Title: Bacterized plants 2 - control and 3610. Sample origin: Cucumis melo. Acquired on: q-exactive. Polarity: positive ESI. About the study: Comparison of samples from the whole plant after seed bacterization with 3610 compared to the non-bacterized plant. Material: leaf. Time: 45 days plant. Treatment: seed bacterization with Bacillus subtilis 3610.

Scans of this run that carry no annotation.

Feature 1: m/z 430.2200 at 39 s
166.0864 90
182.0812 81
194.0811 71
212.0923 100
244.0962 9
271.1081 21
272.0917 44
290.1022 51
300.0869 17
306.0970 9
317.1135 16
318.0969 50
335.1239 26
336.1071 15
349.1404 48
353.1320 31
367.1504 29
385.1602 36

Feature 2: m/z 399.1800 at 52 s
152.0713 3
166.0494 3
182.0814 100
183.1491 4
198.0765 10
200.0921 12

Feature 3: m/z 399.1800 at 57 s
152.0709 3
182.0814 100
183.1492 4
198.0764 8
200.0917 14

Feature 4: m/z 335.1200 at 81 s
198.0912 4
200.0703 3
215.1182 12
229.0975 16
243.1134 38
245.0926 18
257.0930 6
259.1083 6
271.1080 100
273.1225 4
281.0938 5
287.1032 16
289.1184 16
299.1027 22
317.1134 19
335.1250 5

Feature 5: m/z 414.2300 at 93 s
85.0284 5
96.8662 4
97.0283 4
101.1214 3
136.0755 5
137.0227 7
152.0708 29
164.0708 84
182.0815 100
194.0814 83
196.0962 13
212.0919 42
213.0640 4
214.1077 15
301.1181 5
333.1453 32
351.1564 18
353.0959 4

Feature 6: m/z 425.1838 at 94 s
107.0493 20
129.0313 1
157.0475 15
185.0419 4
309.0953 2
319.1018 2
425.1801 100

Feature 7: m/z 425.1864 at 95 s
78.0907 1
107.0492 29
129.0313 1
157.0475 20
164.2136 1
185.0429 5
237.1982 1
268.0506 1
309.0953 4
319.1023 2
425.1809 100

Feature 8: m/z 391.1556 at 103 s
132.0444 3
149.0236 11
161.0596 1
162.0524 2
162.0640 1
179.0555 5
204.0639 6
206.0430 7
220.0585 2
221.0648 3
229.1049 5
234.0743 2
244.1082 37
319.1366 22
357.1077 3
358.1155 4
373.1390 4
391.1555 100

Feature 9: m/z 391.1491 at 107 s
149.0235 11
178.0474 2
179.0556 4
187.1078 1
204.0636 21
206.0427 23
220.0584 5
221.0665 12
244.1087 1
299.1007 1
311.1006 1
313.1181 1
319.1351 5
331.1265 6
341.1125 3
359.1217 5
373.1372 12
391.1494 100

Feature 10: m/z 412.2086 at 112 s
166.0866 7
229.0974 13
243.1127 8
245.0923 15
257.0927 6
259.1084 6
271.1080 80
281.0923 21
287.1029 49
289.1182 8
299.1025 37
305.1129 16
317.1139 28
331.1288 4
335.1241 100
349.1389 4
412.2045 6

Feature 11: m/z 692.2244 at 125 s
120.0797 5
142.0317 7
203.1176 7
231.7762 5
265.0979 6
295.1078 21
355.1287 7
393.0942 5
406.1379 5
411.8894 5
450.1307 11
499.1275 31
531.1513 9
584.1767 7
616.2043 9
628.1716 41
660.1971 60
692.2247 100

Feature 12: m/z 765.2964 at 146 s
179.0551 11
208.0584 5
228.0634 18
234.0741 100
391.1481 12
733.2648 5
765.2891 3

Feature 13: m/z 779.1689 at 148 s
135.1082 4
147.0446 17
155.8968 4
179.0556 8
234.0735 100
235.0801 6
251.7551 5
321.0374 8
389.4142 5
391.1450 7
415.1897 8
429.4315 5
435.0718 5
453.0791 29
470.0072 6
470.7839 6
510.2211 5
779.1796 94

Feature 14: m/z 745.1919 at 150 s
120.0448 5
138.0552 6
151.0392 100
169.0496 6
182.0815 32
183.0842 7
194.0811 15
212.0911 16
283.0602 51
295.0833 5
309.0736 5
313.0697 75
337.0712 39
367.0815 16
379.0816 16
397.0909 9
415.1033 18
433.1140 13

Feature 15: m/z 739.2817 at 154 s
136.0759 15
194.0814 16
212.0911 12
259.1073 6
271.1082 17
285.1237 6
287.1033 9
301.1185 8
313.1184 14
319.1292 8
335.1239 21
339.0979 7
340.1054 6
341.1137 39
345.1445 15
371.1249 10
373.1398 100
405.1671 10

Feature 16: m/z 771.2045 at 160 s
117.0335 3
145.0285 22
147.0439 3
177.0548 100
182.0813 7
194.0813 4
212.0920 4
283.0600 21
309.0747 3
313.0704 35
321.0974 6
337.0707 16
339.1057 3
367.0816 8
379.0819 7
397.0924 6
415.1023 8
433.1131 8

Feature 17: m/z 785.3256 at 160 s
136.0761 7
182.0815 8
226.1076 100
303.1336 29
315.1347 9
317.1143 7
319.1290 19
331.1292 15
332.1364 18
333.1444 28
339.0973 11
343.1297 6
349.1402 20
371.1245 22
534.1885 14
564.1950 7
566.2143 7
671.2373 8

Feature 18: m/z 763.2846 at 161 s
148.0372 3
179.0554 45
180.0594 17
204.0641 8
234.0740 100
248.0895 21
249.0928 15
250.0952 6
268.0485 3
329.1114 8
379.1267 5
380.1338 7
381.1367 4
382.1405 3
389.1329 59

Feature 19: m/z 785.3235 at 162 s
182.0810 8
204.0658 18
205.0692 8
226.1077 100
227.1111 34
303.1354 5
332.1360 4
333.1450 13
334.1455 7
349.1389 3
351.1557 5
358.1464 3
371.1246 5

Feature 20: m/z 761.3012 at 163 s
148.0369 8
179.0554 100
180.0632 15
248.0894 74
379.1266 6
380.1345 14
405.1635 11
761.3012 19

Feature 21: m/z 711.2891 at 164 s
152.0705 17
166.0861 10
182.0811 24
194.0811 89
204.0659 17
212.0920 72
301.1183 11
311.1023 14
339.1360 15
343.1287 14
367.1283 22
399.1553 94
504.1762 21
536.2032 100
537.2079 12
554.2109 12
611.2136 10
643.2395 10

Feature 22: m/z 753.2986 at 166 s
182.0807 8
226.1079 100
271.1092 7
303.1334 43
315.1348 13
319.1292 20
331.1287 20
332.1364 20
333.1443 25
339.0998 9
349.1403 20
371.1231 18
504.1798 7
522.1857 7
534.1899 16
564.1964 18
565.2077 7
597.2294 8

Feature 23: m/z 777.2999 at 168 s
179.0553 3
234.0745 7
264.0845 3
329.0877 4
332.0764 27
347.1005 31
363.0971 6
369.1061 10
390.0837 9
391.0904 100
422.1080 8
423.1169 34
556.1665 10
588.1965 45
620.2191 11
713.2343 4
745.2693 6
777.2999 32

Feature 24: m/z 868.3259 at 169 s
136.0758 6
164.0713 11
460.1495 4
461.1525 4
474.1700 4
476.1757 5
492.1739 6
502.1611 6
563.1909 100
564.1979 36
578.1765 14
606.2224 5
646.3005 3
656.2086 14

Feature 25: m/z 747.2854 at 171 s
179.0553 19
234.0738 26
317.0898 13
330.0976 13
331.1052 4
339.0957 4
345.1216 13
361.0799 100
389.1110 9
392.0940 4
393.1045 12
421.1368 12
422.1448 7
518.1517 8
559.1873 5
683.2347 10
715.2586 16
747.2851 52

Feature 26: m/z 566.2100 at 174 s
138.0916 5
147.0441 41
163.0392 58
181.0496 4
295.1077 7
307.0805 3
309.0922 3
341.1135 21
351.0979 4
363.0978 3
368.0999 10
369.1086 100
381.1077 8
387.1203 3
506.1943 5
516.1762 4
534.1872 62
566.2137 8

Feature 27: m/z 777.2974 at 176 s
314.0631 3
329.0873 6
332.0767 21
346.0924 3
347.1007 33
363.0956 4
369.1053 7
390.0819 7
391.0905 100
422.1089 6
423.1166 37
556.1696 7
588.1958 25
589.2017 4
620.2244 5
745.2708 8
777.2965 31

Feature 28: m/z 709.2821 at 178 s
138.0914 9
166.0864 13
204.0657 46
311.1028 16
323.1032 11
325.1180 10
339.0982 100
339.1351 19
355.1293 15
357.1083 7
367.1292 32
371.1240 18
488.1822 9
495.1646 9
504.1762 10
520.2083 70
536.2027 12
552.2360 18

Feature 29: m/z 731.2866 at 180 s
179.0558 32
215.1078 10
339.1343 9
347.0999 8
361.0798 9
389.1100 10
392.0981 9
484.1818 11
498.2043 16
514.1973 25
516.2152 43
528.1725 8
542.1898 100
548.1642 61
574.2172 32
575.1882 11
699.2622 32
731.2885 72

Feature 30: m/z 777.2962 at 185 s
218.0790 6
298.0679 8
338.0642 9
497.1573 6
502.1950 4
512.1813 15
515.1682 10
528.1739 4
530.1902 100
542.1535 5
544.2083 4
556.1700 42
562.2183 22
588.1954 33
620.2179 9
713.2445 23
745.2701 31
777.2943 14

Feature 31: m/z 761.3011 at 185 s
331.1028 7
438.1343 4
484.1855 50
496.1852 10
513.1937 3
540.1751 30
558.1829 6
572.1999 33
590.2108 16
604.2272 100
687.2867 3
729.2836 4
731.1193 4
761.2970 24

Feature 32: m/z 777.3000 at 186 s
151.1230 4
153.1022 3
218.0802 3
298.0679 4
338.0629 11
497.1574 4
512.1782 15
515.1646 15
528.1717 4
530.1904 100
556.1705 44
562.2166 27
588.1973 30
620.2198 10
713.2399 15
717.4222 9
745.2701 32
777.2978 13

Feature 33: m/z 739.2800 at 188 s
138.0914 7
152.0706 5
166.0863 7
295.1087 9
323.1019 6
325.1195 6
341.1146 23
367.0922 6
368.1004 27
369.1087 100
399.1191 34
400.1265 21
401.1357 13
475.1361 8
534.1872 43
550.2263 9
566.2139 30
582.2097 8

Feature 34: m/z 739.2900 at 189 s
138.0915 5
166.0865 14
204.0661 4
287.1389 10
339.1345 5
355.1311 5
369.1072 16
371.1607 21
399.1169 7
474.2020 5
490.1953 6
500.1820 6
518.1927 29
534.1865 4
550.2193 100
566.2139 4
582.2477 73
657.2531 5

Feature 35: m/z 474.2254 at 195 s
98.0602 3
111.1171 4
116.0707 3
129.1272 6
134.0813 94
149.0236 18
167.0344 7
172.0394 17
204.0659 100
341.1492 9
442.1985 4

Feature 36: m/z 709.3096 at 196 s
150.0916 4
152.0708 21
166.0864 8
172.0394 6
182.0814 22
194.0814 100
204.0658 33
212.0920 95
259.1080 4
283.1082 4
301.1183 13
309.1233 7
315.1337 5
319.1291 10
333.1451 8
341.1504 5

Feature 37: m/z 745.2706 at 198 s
288.0845 4
302.0989 12
314.0633 28
327.0944 9
329.0872 30
459.1761 3
542.1555 20
557.1779 7
574.1807 100
588.1951 36
589.2058 25
745.2680 39

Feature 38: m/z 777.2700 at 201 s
179.0555 14
234.0741 100
234.0961 5
261.0814 4
279.0906 22
297.1017 15
303.0899 5
307.0850 12
321.1007 6
333.1014 6
389.1328 11
441.1432 12
541.1105 4
629.2642 18
673.2563 20
717.3347 11
733.2731 17
733.4001 11

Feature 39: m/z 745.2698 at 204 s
288.0847 5
302.1001 16
314.0632 27
327.0960 6
329.0873 28
542.1542 20
557.1777 6
574.1805 100
588.1966 33
589.2047 22
745.2700 48

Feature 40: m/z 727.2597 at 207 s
172.0737 14
331.0689 13
347.1015 8
363.0963 7
390.0829 8
391.0901 22
421.1013 17
452.1596 9
480.1541 100
495.1770 22
496.1855 9
512.1808 15
524.1440 27
539.1673 89
556.1696 34
570.1851 84
571.1931 48
727.2593 97

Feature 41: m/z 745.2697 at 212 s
165.9789 4
172.0738 14
179.0555 6
183.2036 3
237.2497 4
302.0996 8
309.0850 4
314.0632 25
329.0880 39
446.7802 4
542.1542 15
557.1774 4
574.1796 100
588.1971 31
589.2014 27
685.3568 42
701.3160 5
745.2690 65

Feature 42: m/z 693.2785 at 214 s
108.0809 5
172.0395 18
204.0659 100
229.0976 3
230.1054 9
243.1131 3
244.1209 6
245.0923 4
258.1001 9
271.1079 9
272.1157 13
287.1027 11
300.1105 23
305.1131 4
309.1233 9
318.1213 33
336.1318 7
341.1500 10

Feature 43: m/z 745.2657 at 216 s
150.0919 21
179.0556 25
314.0636 24
329.0869 29
332.0767 26
346.0931 34
347.1003 35
363.0956 28
390.0829 67
391.0908 70
407.0878 20
421.0995 23
422.1086 56
423.1172 50
574.1810 84
578.1752 100
588.1999 23
745.2665 40

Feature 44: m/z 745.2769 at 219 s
353.1586 3
391.1728 4
409.1833 5
542.2507 8
574.1819 10
578.1760 8
588.1964 3
597.3059 23
641.2921 18
685.3565 100
701.3141 29

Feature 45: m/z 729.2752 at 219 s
179.0555 10
332.0770 39
347.1009 37
369.1062 8
390.0817 10
391.0907 100
422.1078 13
423.1169 48
482.1684 12
497.1917 9
526.1603 8
540.1752 15
541.1802 14
558.1854 10
572.2019 17
573.2097 11
579.1827 8
697.2477 9

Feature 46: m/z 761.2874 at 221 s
248.0905 9
314.0640 3
329.0884 4
332.0768 14
347.1001 33
369.1074 9
391.0903 100
422.1095 4
423.1161 36
540.1719 4
572.2010 31
604.2304 5
729.2725 13
761.2942 35

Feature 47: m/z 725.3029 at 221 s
162.0556 10
194.0817 11
233.0931 13
290.1030 8
304.1172 16
315.1353 9
342.1214 11
343.1294 9
357.1475 14
369.1067 12
370.1090 11
374.1482 12
389.1711 22
400.1237 11
401.1291 13
536.2037 100
568.2296 33
569.2377 40

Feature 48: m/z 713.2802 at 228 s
179.0556 50
316.0832 10
331.1058 32
361.0815 8
363.1313 50
375.0974 14
375.1559 7
407.1208 100
408.1315 13
466.1703 7
525.1841 7
532.1691 7
548.1747 7
557.2134 8
563.1863 26
564.1945 35
681.2454 8
713.2760 35

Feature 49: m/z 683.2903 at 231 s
185.1150 7
213.1097 21
329.1593 6
347.1674 8
401.1766 5
465.2095 21
479.2262 12
480.2327 28
535.2894 48
579.2783 34
639.2996 73
683.2900 100

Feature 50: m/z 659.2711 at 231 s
150.0915 24
287.1020 9
305.1152 10
307.1071 6
339.1339 9
365.1137 46
380.1393 6
398.1562 6
426.1413 8
454.1393 54
472.1508 59
474.2014 10
484.1880 8
502.1974 100
503.2071 20
520.2080 11
535.9634 7
609.2325 20

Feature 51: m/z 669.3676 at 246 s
83.0548 3
121.9304 4
307.9624 4
351.1420 20
480.1885 12
512.2148 18
669.3630 100

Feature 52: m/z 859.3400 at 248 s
345.0848 10
377.1113 69
381.1429 4
409.1378 100
441.1638 58

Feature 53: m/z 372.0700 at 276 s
98.9843 100
174.9924 37
251.0006 23
327.0079 8

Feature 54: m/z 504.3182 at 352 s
165.0908 8
221.1539 5
263.0463 20
287.2002 8
319.1100 38
375.1720 100
431.2345 41
487.2966 25

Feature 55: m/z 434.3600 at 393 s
115.1076 6
151.0763 6
152.0791 29
153.0824 11
166.0621 10
167.0713 54
168.0742 80
169.0759 75
170.0783 28
205.1115 9
208.1051 10
209.1077 13
387.8462 6
434.3628 100

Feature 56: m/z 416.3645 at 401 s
150.0677 23
151.0755 100
152.0831 9
164.0833 4
177.0914 6
191.1068 28
416.3651 84

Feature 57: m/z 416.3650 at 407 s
150.0676 25
151.0755 91
152.0835 10
164.0834 4
177.0912 5
191.1068 30
416.3650 100

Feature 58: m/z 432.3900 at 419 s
136.0881 3
164.0834 20
165.0905 44
166.0948 47
167.0966 21
205.1230 4
206.1264 7
207.1285 4
432.3871 100

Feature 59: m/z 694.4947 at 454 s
327.0785 10
383.1419 29
439.2032 47
495.2662 100
551.3287 41
607.3910 48
663.4565 36
